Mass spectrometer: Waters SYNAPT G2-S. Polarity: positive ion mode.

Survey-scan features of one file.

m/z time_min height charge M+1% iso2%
586.3581 7.93 2.3e4 2 55 -
608.3698 7.93 1.6e4 2 61 -
630.3833 7.93 1.1e4 2 68 -
141.9833 7.93 5.4e3 - - -
605.8925 7.93 4.0e3 - - -
498.3055 8.02 3.5e4 2 53 -
520.3183 8.02 3.0e4 2 54 -
564.3441 8.02 2.3e4 2 55 -
542.3311 8.02 2.2e4 2 59 -
681.4187 8.02 1.9e4 2 61 -
476.6164 8.02 1.1e4 3 59 -
447.2686 8.02 1.1e4 - - -
703.4299 8.02 1.1e4 - - -
461.9414 8.02 1.0e4 3 83 -
100.9568 8.02 7.7e3 - - -
725.9445 8.02 5.8e3 - - -
491.6261 8.02 5.1e3 - - -
615.3784 8.08 5.2e4 2 60 -
637.3906 8.08 3.9e4 2 59 -
476.2932 8.08 3.0e4 2 47 -
454.2801 8.08 2.9e4 2 50 -
659.4045 8.08 2.5e4 2 62 -
539.9896 8.08 1.2e4 3 81 -
554.6621 8.08 1.0e4 3 89 -
634.9133 8.08 9.4e3 - - -
569.3414 8.08 6.8e3 3 102 -
776.9776 8.08 6.6e3 - - -
604.3885 8.08 6.6e3 - - -
656.9263 8.08 6.5e3 - - -
115.9640 8.08 5.9e3 - - -
626.3999 8.08 5.8e3 - - -
432.5908 8.08 5.4e3 - - -
648.4125 8.08 4.2e3 - - -
549.3373 8.16 8.2e4 2 50 -
571.3525 8.16 6.6e4 2 57 -
593.3637 8.16 4.8e4 2 58 -
481.2887 8.16 2.4e4 3 71 -
495.9642 8.16 2.0e4 3 88 -
732.4508 8.16 1.9e4 2 80 -
510.6388 8.16 1.7e4 3 69 -
568.8746 8.16 1.5e4 - - -
588.6858 8.16 1.3e4 3 76 -
525.3139 8.16 1.1e4 3 91 -
707.9600 8.16 1.0e4 - - -
754.9616 8.16 9.2e3 - - -
618.0363 8.16 6.7e3 3 86 -
699.4454 8.16 6.1e3 - - -
740.4420 8.16 5.6e3 - - -
629.3861 8.16 4.3e3 - - -
632.7148 8.16 4.0e3 - - -
505.3135 8.22 8.3e4 2 51 -
527.3267 8.22 7.0e4 2 54 -
666.4124 8.22 6.9e4 2 65 -
688.4257 8.22 4.0e4 2 73 -
710.4382 8.22 3.5e4 2 66 -
559.3372 8.22 2.3e4 3 75 -
466.6137 8.22 2.1e4 3 71 -
663.9346 8.22 1.9e4 2 79 -
574.0115 8.22 1.5e4 3 90 -
535.3142 8.22 1.4e4 - - -
139.9879 8.22 1.2e4 - - -
805.4950 8.22 1.2e4 2 76 -
603.3617 8.22 1.1e4 3 74 -
655.4190 8.22 1.1e4 - - -
677.4345 8.22 8.7e3 2 61 -
696.4171 8.22 8.0e3 - - -
675.4048 8.22 4.9e3 - - -
613.3668 8.22 4.4e3 - - -
667.0685 8.22 4.2e3 - - -
600.3737 8.28 1.3e5 2 61 -
542.3218 8.28 1.2e5 1 30 -
622.3864 8.28 1.1e5 2 66 -
644.3994 8.28 8.3e4 2 67 -
483.3013 8.28 6.4e4 - - -
515.3110 8.28 3.8e4 3 86 -
608.3651 8.28 3.2e4 - - -
761.4729 8.28 3.1e4 2 76 -
529.9867 8.28 2.9e4 3 88 -
619.9084 8.28 2.5e4 2 75 -
544.6622 8.28 2.4e4 3 88 -
641.9212 8.28 2.3e4 2 72 -
783.4845 8.28 2.0e4 2 75 -
608.0334 8.28 1.8e4 - - -
611.3925 8.28 1.5e4 - - -
633.4085 8.28 1.2e4 - - -
622.7084 8.28 1.2e4 3 89 -
758.9942 8.28 9.4e3 - - -
728.4658 8.28 9.2e3 - - -
637.7179 8.28 8.7e3 - - -
769.4668 8.28 8.0e3 2 51 -
653.3918 8.28 7.5e3 - - -
750.4827 8.28 7.0e3 - - -
598.6874 8.28 4.9e3 - - -
543.0095 8.28 4.7e3 - - -
537.3287 8.28 3.6e3 - - -
556.3478 8.37 1.4e5 2 57 -
578.3605 8.37 1.1e5 2 60 -
695.4330 8.37 9.4e4 2 68 -
717.4465 8.37 5.4e4 2 71 -
739.4592 8.37 4.0e4 2 76 -
